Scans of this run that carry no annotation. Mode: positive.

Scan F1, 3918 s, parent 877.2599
(183.9614,6)
(602.6814,3)
(693.6769,4)
(735.7823,5)
(736.6735,4)
(753.5947,2)
(817.6565,100)
(818.6506,52)
(833.7079,6)
(834.6995,3)
(859.8564,2)

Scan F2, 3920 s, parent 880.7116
(124.9997,3)
(184.0731,100)
(185.0767,7)
(880.7200,60)

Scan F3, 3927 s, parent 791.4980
(183.9778,33)
(417.4365,9)
(435.3824,16)
(605.5788,12)
(606.6154,100)
(645.6686,9)
(648.7130,6)
(649.6806,26)
(650.6894,16)
(667.6855,8)
(693.6268,9)
(731.6112,4)
(772.8442,4)
(773.7919,6)

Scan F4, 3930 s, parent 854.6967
(183.9731,100)
(184.9404,2)
(655.5316,3)
(673.7185,6)
(674.7015,7)
(691.7366,3)
(692.7874,3)
(713.0236,2)
(713.6877,45)
(794.6755,24)
(795.6624,24)
(836.7753,4)

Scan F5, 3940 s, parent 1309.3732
(281.1443,8)
(325.2341,10)
(341.1542,8)
(355.1245,24)
(356.1904,8)
(429.1683,24)
(430.1173,22)
(503.2709,11)
(505.2455,21)
(1259.8114,14)
(1261.2733,100)
(1275.2218,12)
(1292.2903,8)
(1293.1371,8)

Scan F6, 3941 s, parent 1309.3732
(281.0480,8)
(341.1623,12)
(355.1395,11)
(356.0806,16)
(429.0537,48)
(430.1093,16)
(503.1670,34)
(504.1670,17)
(1257.9929,9)
(1259.4337,16)
(1260.3197,100)
(1273.7690,19)
(1274.5175,17)
(1291.1067,22)

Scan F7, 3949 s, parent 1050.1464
(268.2999,2)
(296.3311,2)
(524.5762,48)
(525.5791,100)
(526.5822,58)
(527.5858,5)

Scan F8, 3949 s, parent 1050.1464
(525.0283,95)
(525.7958,100)
(526.5958,41)

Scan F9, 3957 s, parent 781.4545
(340.0075,18)
(389.4490,40)
(407.4231,100)
(656.6926,3)
(763.8324,6)
(764.5074,14)

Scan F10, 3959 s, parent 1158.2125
(532.4889,52)
(533.3866,45)
(597.6003,14)
(634.7816,26)
(780.7360,16)
(1070.0144,19)
(1097.2406,15)
(1098.1436,22)
(1099.0123,15)
(1110.2197,14)
(1114.2870,13)
(1117.7386,11)
(1140.2400,100)
(1141.0919,40)

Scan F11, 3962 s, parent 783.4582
(339.9841,16)
(341.0563,7)
(342.0135,17)
(388.8491,3)
(391.4734,29)
(406.8290,11)
(407.4663,100)
(408.4575,48)
(599.6520,3)
(723.5967,28)
(724.6320,14)
(765.1067,7)
(766.0138,19)
(766.6255,28)

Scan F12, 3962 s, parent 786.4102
(124.9995,2)
(184.0730,100)
(339.2890,8)
(392.2931,2)
(395.3510,15)
(786.4139,11)

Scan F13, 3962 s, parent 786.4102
(183.9895,61)
(339.3132,12)
(364.2444,9)
(392.3052,100)
(395.3632,30)
(420.3202,18)
(423.4916,5)
(448.3619,66)
(474.4550,18)
(476.4785,7)
(645.7335,8)
(726.6179,6)
(767.8078,12)
(768.7279,36)

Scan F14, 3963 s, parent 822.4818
(183.9497,100)
(521.5098,5)
(548.5660,6)
(549.5665,5)
(639.7734,4)
(681.6838,11)
(698.7667,4)
(724.6736,12)
(762.7908,6)
(763.6442,74)
(779.6104,50)
(803.8690,7)
(804.9053,18)
(805.8181,6)

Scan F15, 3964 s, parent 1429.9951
(575.6204,20)
(576.6166,12)
(577.7495,12)
(601.7358,6)
(602.6885,7)
(603.6554,8)
(855.5786,8)
(904.8668,19)
(905.8982,41)
(906.8461,72)
(1309.2058,10)
(1395.8218,7)
(1397.1947,100)
(1412.2253,20)

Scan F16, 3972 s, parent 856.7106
(184.0208,100)
(184.9856,4)
(592.6002,2)
(715.7642,31)
(838.9256,5)

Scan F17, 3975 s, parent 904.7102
(184.0174,100)
(577.7204,8)
(578.6010,6)
(594.6255,6)
(721.7570,5)
(762.7875,5)
(763.7831,14)
(843.9659,8)
(844.7555,58)
(845.7644,39)
(861.6666,4)
(885.9808,7)
(886.9563,13)
(887.8020,7)

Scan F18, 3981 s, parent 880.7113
(183.9953,67)
(184.9108,3)
(551.7247,2)
(623.6523,2)
(696.8566,3)
(697.7727,4)
(739.7584,47)
(819.8614,9)
(820.7655,100)
(821.7375,66)
(822.6314,2)
(862.9017,4)

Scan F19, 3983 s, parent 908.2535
(149.0447,18)
(184.0731,100)
(185.0768,13)
(221.0842,29)
(225.0426,12)
(281.0509,18)
(299.0612,10)
(341.0173,26)
(342.0179,11)
(343.0153,14)
(355.0694,28)
(356.0701,14)
(357.0673,15)
(359.0281,14)

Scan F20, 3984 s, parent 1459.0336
(867.7102,11)
(871.6298,14)
(885.5835,16)
(1233.4150,9)
(1234.1664,15)
(1248.1099,37)
(1321.2736,10)
(1322.1680,88)
(1335.6506,41)
(1336.2643,100)
(1352.3064,25)
(1410.1182,75)
(1424.2332,19)
(1426.3217,22)

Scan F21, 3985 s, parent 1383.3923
(341.0832,16)
(355.1547,38)
(356.1251,35)
(357.1678,22)
(429.2538,55)
(430.1790,16)
(431.2227,12)
(503.2643,21)
(505.2014,17)
(809.6509,14)
(1319.0659,12)
(1334.4221,27)
(1335.4474,100)
(1349.3665,48)

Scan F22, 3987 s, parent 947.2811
(465.5403,8)
(479.6606,9)
(690.7256,11)
(805.9498,9)
(846.1624,10)
(864.8450,14)
(865.9459,51)
(874.7813,10)
(886.8370,25)
(887.8517,34)
(888.8726,41)
(910.9576,21)
(928.9631,100)
(929.9885,79)

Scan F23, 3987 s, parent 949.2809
(493.7483,14)
(521.6464,16)
(551.3285,21)
(628.7386,21)
(864.8247,18)
(866.7914,43)
(888.9355,20)
(889.7852,19)
(890.9814,26)
(892.0294,23)
(914.2473,15)
(930.8229,38)
(931.8303,100)
(932.9046,31)

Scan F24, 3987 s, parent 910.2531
(149.0447,67)
(221.0842,100)
(223.0807,46)
(225.0427,47)
(281.0509,48)
(283.0481,39)
(341.0172,64)
(342.0180,48)
(343.0153,86)
(355.0693,71)
(356.0700,63)
(357.0673,98)
(359.0307,40)
(361.0255,55)

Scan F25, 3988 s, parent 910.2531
(341.1132,18)
(342.0923,12)
(343.0695,25)
(355.1341,36)
(356.1440,28)
(357.1469,51)
(358.1276,16)
(359.1188,14)
(429.1743,39)
(430.1892,46)
(431.1659,100)
(432.1811,45)
(433.1568,39)
(893.2202,10)

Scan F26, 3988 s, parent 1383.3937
(341.0872,19)
(355.1258,44)
(356.1436,24)
(429.1217,79)
(430.1268,21)
(503.1089,36)
(504.1338,21)
(849.6281,12)
(857.8448,10)
(858.8402,11)
(1094.5259,10)
(1333.2084,41)
(1334.3176,100)
(1348.2279,32)

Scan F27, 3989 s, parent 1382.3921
(341.0453,12)
(355.0437,74)
(429.1102,100)
(445.2117,10)
(503.1483,35)
(857.0238,22)
(857.9037,48)
(858.7861,32)
(1294.1267,14)
(1332.4552,57)
(1333.4073,74)
(1346.6248,12)
(1347.4708,20)
(1364.3264,20)

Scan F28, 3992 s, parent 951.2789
(546.5470,17)
(574.6602,12)
(732.0323,12)
(852.4351,11)
(862.9767,13)
(865.7565,36)
(866.7539,62)
(890.8908,33)
(891.8609,28)
(892.8675,15)
(893.9195,13)
(914.9780,12)
(932.9211,97)
(933.9086,100)

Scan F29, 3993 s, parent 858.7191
(183.9792,100)
(184.9649,24)
(185.9580,7)
(593.5724,3)
(799.6627,3)
(815.6260,4)
(839.9241,2)
(840.8092,4)

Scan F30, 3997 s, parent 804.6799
(184.0337,100)
(184.9128,6)
(605.6825,14)
(663.7302,4)
(786.8779,2)

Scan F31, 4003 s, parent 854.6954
(183.9798,86)
(423.4526,3)
(469.4464,2)
(504.4321,4)
(655.6627,2)
(712.8042,2)
(713.7090,4)
(793.7301,9)
(794.7282,100)
(795.6946,70)
(810.7657,4)
(811.7270,4)
(835.8444,2)
(836.8765,6)

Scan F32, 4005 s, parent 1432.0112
(575.7286,19)
(604.3198,20)
(849.3052,21)
(852.7645,15)
(853.7223,16)
(857.6377,19)
(871.6095,17)
(880.8069,18)
(881.8290,19)
(885.7286,17)
(1371.5870,24)
(1372.5914,27)
(1413.7397,44)
(1414.4657,100)

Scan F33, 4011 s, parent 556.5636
(232.2139,5)
(425.2721,4)
(444.4359,10)
(496.4070,9)
(497.4358,7)
(498.3378,6)
(500.4898,16)
(501.6104,4)
(521.4596,7)
(537.8664,4)
(538.5312,31)
(539.4905,63)
(547.3869,5)
(556.5575,100)

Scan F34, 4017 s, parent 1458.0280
(602.6886,19)
(603.7015,24)
(604.7345,23)
(1233.0591,19)
(1247.1564,38)
(1321.1768,83)
(1334.6777,25)
(1335.3008,100)
(1350.7533,19)
(1351.4183,20)
(1409.1636,70)
(1423.1466,63)
(1425.1536,24)
(1439.3698,17)

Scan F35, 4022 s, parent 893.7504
(100.0564,3)
(111.0430,3)
(146.9808,9)
(181.2014,3)
(184.0729,100)
(185.0763,9)
(296.9747,3)
(310.6808,3)
(311.2971,3)
(398.4343,3)
(404.0977,3)
(524.5776,10)
(639.1456,4)
(695.4702,3)

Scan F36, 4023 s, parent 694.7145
(309.2796,7)
(311.2866,9)
(337.3965,8)
(338.3648,17)
(356.4106,8)
(631.8618,11)
(634.5997,6)
(636.7408,100)
(639.6695,5)
(658.9501,8)
(659.9083,11)
(675.7946,12)
(676.7988,95)
(677.6710,34)

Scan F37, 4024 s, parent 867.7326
(146.9816,27)
(164.0080,4)
(184.0729,72)
(185.0768,7)
(207.9978,6)
(394.3378,2)
(662.6855,4)
(683.6605,4)
(684.6610,100)
(704.6582,3)
(723.4916,3)
(726.6430,4)
(808.6529,59)
(867.7256,7)

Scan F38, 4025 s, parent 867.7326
(474.4558,3)
(475.4510,3)
(684.7577,4)
(726.7080,4)
(743.7660,4)
(782.6077,5)
(807.7300,16)
(808.7341,100)
(809.7828,3)
(824.7922,3)
(849.1704,4)
(849.8642,6)
(850.8336,4)

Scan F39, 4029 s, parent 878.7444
(467.4427,2)
(579.5568,67)
(603.6405,100)
(604.6008,2)
(819.6948,48)
(861.0775,2)
(861.7899,6)

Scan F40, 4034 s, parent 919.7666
(106.0855,2)
(146.9817,20)
(184.0729,100)
(185.0762,6)
(311.2373,3)
(400.7658,2)
(403.1979,2)
(550.5928,5)
(639.1429,15)
(652.4847,3)
(715.6565,9)
(737.6439,15)
(778.6011,3)
(832.5901,8)

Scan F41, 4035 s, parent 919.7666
(550.6390,29)
(637.0214,17)
(639.1698,72)
(647.6638,18)
(663.6345,20)
(831.7405,20)
(832.7239,36)
(837.8702,16)
(859.5425,80)
(860.6675,63)
(861.7949,49)
(884.9345,17)
(901.0174,57)
(901.9537,100)

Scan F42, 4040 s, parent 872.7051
(183.9622,100)
(608.5218,4)
(616.5715,3)
(687.6921,18)
(812.0667,3)
(813.0520,6)
(813.8232,5)
(814.8481,2)
(853.9290,7)
(854.8940,13)
(855.7463,5)

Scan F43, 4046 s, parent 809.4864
(340.0613,16)
(434.3394,3)
(435.5165,100)
(791.8649,5)
(792.5881,10)

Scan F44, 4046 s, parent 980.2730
(147.0655,25)
(149.0447,61)
(207.0318,21)
(221.0841,93)
(225.0426,42)
(239.0946,26)
(281.0508,100)
(285.0093,22)
(299.0611,57)
(341.0173,94)
(355.0693,88)
(359.0280,54)
(415.0362,43)
(429.0878,25)

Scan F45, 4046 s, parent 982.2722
(147.0653,32)
(149.0446,78)
(221.0840,94)
(225.0424,45)
(281.0505,100)
(282.0511,27)
(299.0608,54)
(341.0170,79)
(342.0176,34)
(343.0149,33)
(355.0690,70)
(356.0696,34)
(357.0670,32)
(359.0277,40)

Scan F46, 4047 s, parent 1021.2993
(613.7669,33)
(630.6133,18)
(658.6677,35)
(798.0781,15)
(853.9162,15)
(903.9634,14)
(909.7568,16)
(959.7874,18)
(961.2620,26)
(961.9297,48)
(963.0109,18)
(984.4683,23)
(1003.1137,100)
(1004.0560,78)

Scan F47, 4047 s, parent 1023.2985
(325.3701,24)
(594.6337,23)
(629.4092,23)
(665.4661,26)
(727.6926,23)
(870.9573,28)
(891.0005,25)
(935.8558,23)
(963.9274,35)
(964.9300,25)
(978.7195,30)
(988.4055,28)
(1005.0733,100)
(1006.1210,39)

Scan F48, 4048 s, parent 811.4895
(339.9551,18)
(417.4584,32)
(418.4543,49)
(419.4479,17)
(435.4503,65)
(436.4495,100)
(437.4280,34)
(627.5861,9)
(751.5640,50)
(752.5710,27)
(767.6835,9)
(792.8807,16)
(793.6426,32)
(794.4971,15)

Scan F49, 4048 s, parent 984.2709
(147.0655,38)
(149.0446,83)
(221.0842,100)
(223.0808,39)
(225.0426,51)
(281.0508,71)
(282.0508,44)
(283.0478,48)
(299.0609,48)
(341.0163,47)
(342.0182,38)
(343.0154,58)
(355.0688,52)
(357.0673,60)

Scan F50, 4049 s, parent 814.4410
(183.9968,27)
(339.3242,13)
(364.3400,7)
(390.3248,7)
(392.3003,44)
(420.2585,16)
(423.4819,18)
(448.3901,9)
(476.4503,100)
(629.6205,11)
(673.8004,9)
(795.9274,15)
(796.8044,29)
(797.7372,7)

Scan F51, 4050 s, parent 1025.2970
(504.4835,21)
(535.3964,27)
(698.6675,23)
(728.9572,22)
(814.3129,29)
(866.1371,22)
(941.1863,37)
(964.9630,57)
(965.8878,57)
(967.5854,36)
(981.0254,33)
(988.8859,36)
(1007.1243,100)
(1008.1011,72)

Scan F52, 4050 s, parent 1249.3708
(149.0444,6)
(207.0671,6)
(223.0625,6)
(237.0787,100)
(238.0785,20)
(239.0757,10)
(290.1568,5)
(422.8502,6)
(573.9296,6)
(590.0730,5)
(708.7085,6)
(715.7983,6)
(918.1868,7)
(1141.0187,6)

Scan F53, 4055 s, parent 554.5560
(296.3311,78)
(297.3342,100)
(298.3376,8)
(300.3258,8)
(301.3290,11)
(535.6006,55)
(536.6033,11)

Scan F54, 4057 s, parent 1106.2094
(296.3311,6)
(297.3343,4)
(535.6010,2)
(552.6080,59)
(553.6107,100)
(554.6133,48)
(555.6154,6)

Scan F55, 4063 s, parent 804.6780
(184.0165,100)
(185.0065,2)
(605.5992,27)
(619.6417,4)
(663.7414,3)
(745.6252,2)
(785.8165,3)
(786.8322,5)

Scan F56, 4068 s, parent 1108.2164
(296.3312,3)
(297.3343,5)
(298.3380,3)
(552.6082,16)
(553.6113,66)
(554.6138,100)
(555.6162,68)
(556.6198,19)

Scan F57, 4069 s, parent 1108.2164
(552.8364,22)
(553.7726,73)
(554.6895,100)
(555.6261,54)
(556.6082,13)

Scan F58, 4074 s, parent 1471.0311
(853.3925,37)
(854.4908,44)
(865.5179,42)
(867.5862,67)
(869.5449,44)
(870.5776,72)
(872.4790,50)
(876.4989,47)
(878.6062,100)
(895.5103,70)
(896.4368,43)
(898.3235,41)
(1411.3368,66)
(1453.3304,37)

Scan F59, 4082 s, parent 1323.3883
(163.0609,5)
(184.0730,2)
(207.0318,2)
(207.0685,7)
(221.0845,3)
(223.0628,9)
(225.0430,3)
(237.0790,100)
(238.0796,18)
(239.0756,11)
(311.0979,5)

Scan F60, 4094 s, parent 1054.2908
(147.0654,28)
(149.0448,65)
(221.0842,100)
(225.0426,46)
(239.0947,27)
(281.0507,92)
(282.0517,30)
(299.0612,48)
(341.0173,69)
(342.0179,27)
(355.0694,97)
(356.0699,52)
(359.0285,34)
(415.0362,30)

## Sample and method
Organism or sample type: Homo sapiens
Acquired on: LTQ Orbitrap Velos
Preparation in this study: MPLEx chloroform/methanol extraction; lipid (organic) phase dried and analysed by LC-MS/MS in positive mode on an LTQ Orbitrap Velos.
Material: Calu-3 2B4 cells
Time: 7 hours
Treatment: MERS-CoV delta35 mutant infection
Method: lipidomics, positive mode
Data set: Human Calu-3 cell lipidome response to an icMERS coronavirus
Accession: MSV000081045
